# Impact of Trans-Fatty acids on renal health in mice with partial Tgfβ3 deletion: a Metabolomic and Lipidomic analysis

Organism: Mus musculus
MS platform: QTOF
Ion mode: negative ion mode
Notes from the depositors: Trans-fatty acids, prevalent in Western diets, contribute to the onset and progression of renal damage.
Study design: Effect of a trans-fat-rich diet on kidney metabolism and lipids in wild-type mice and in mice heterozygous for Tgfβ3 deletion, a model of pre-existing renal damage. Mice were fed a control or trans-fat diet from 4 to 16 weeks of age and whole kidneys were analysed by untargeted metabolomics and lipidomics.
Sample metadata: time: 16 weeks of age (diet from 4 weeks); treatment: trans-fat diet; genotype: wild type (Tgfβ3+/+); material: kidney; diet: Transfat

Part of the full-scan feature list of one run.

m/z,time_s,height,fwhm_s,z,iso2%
152.995,2206,1.2e3,10,-,-
154.991,2208,3.3e3,98,-,-
235.925,2208,2.1e3,20,-,-
221.969,2208,1.3e3,19,-,-
292.986,2208,1.1e3,6,-,-
258.987,2210,9.3e2,115,-,-
147.940,2212,9.4e2,29,-,-
176.950,2215,1.1e3,14,-,-
297.902,2215,9.8e2,68,-,-
253.921,2221,1.7e3,23,-,-
152.995,2225,1.3e3,37,-,-
239.905,2227,1.9e3,78,-,-
235.925,2228,2.2e3,17,-,-
289.908,2228,9.1e2,119,-,-
151.889,2231,1.3e3,70,-,-
172.866,2232,1.0e3,105,-,-
102.933,2233,1.1e3,17,-,-
311.963,2235,1.3e3,87,-,-
176.950,2236,1.4e3,24,-,-
221.970,2236,1.3e3,18,-,-
310.986,2236,1.3e3,94,-,-
255.945,2236,1.1e3,45,-,-
235.925,2247,1.9e3,12,-,-
182.915,2249,9.4e2,56,-,-
292.982,2250,1.2e3,30,-,-
176.950,2259,9.3e2,17,-,-
327.963,2261,1.0e3,21,-,-
248.964,2262,9.3e2,27,-,-
253.921,2264,1.8e3,97,-,-
151.922,2269,2.2e3,325,-,-
255.943,2277,1.3e3,128,-,-
100.953,2277,1.0e3,17,-,-
221.972,2278,1.3e3,43,-,-
235.925,2279,2.4e3,5,-,-
363.927,2288,1.1e3,73,-,-
263.866,2290,1.2e3,32,-,-
218.885,2292,1.1e3,82,-,-
176.950,2293,1.2e3,23,-,-
182.916,2293,9.1e2,22,-,-
292.982,2296,1.1e3,25,-,-
235.925,2297,1.9e3,10,-,-
151.890,2298,1.0e3,24,-,-
297.903,2302,1.2e3,21,-,-
152.995,2302,1.2e3,19,-,-
102.934,2308,1.1e3,27,-,-
236.951,2310,1.5e3,20,-,-
371.957,2312,9.8e2,113,-,-
154.991,2317,2.5e3,28,-,-
152.994,2319,1.1e3,21,-,-
221.970,2320,1.1e3,60,-,-
237.977,2321,1.1e3,7,-,-
327.185,2324,9.9e2,129,-,-
188.944,2330,9.2e2,7,-,-
154.991,2331,2.2e3,12,-,-
243.889,2331,9.7e2,23,-,-
102.933,2338,1.1e3,21,-,-
235.925,2339,1.8e3,23,-,-
263.867,2339,1.1e3,32,-,-
310.986,2362,9.2e2,15,-,-
154.991,2368,2.1e3,32,-,-
151.890,2368,1.1e3,54,-,-
235.925,2371,1.7e3,20,-,-
176.952,2374,9.6e2,21,-,-
289.908,2377,9.1e2,25,-,-
221.967,2381,1.1e3,11,-,-
235.926,2384,1.9e3,7,-,-
102.934,2388,1.3e3,33,-,-
221.971,2390,9.8e2,10,-,-
93.035,2393,2.5e3,9,-,-
92.027,2393,1.5e3,9,-,-
214.060,2393,1.2e3,6,-,-
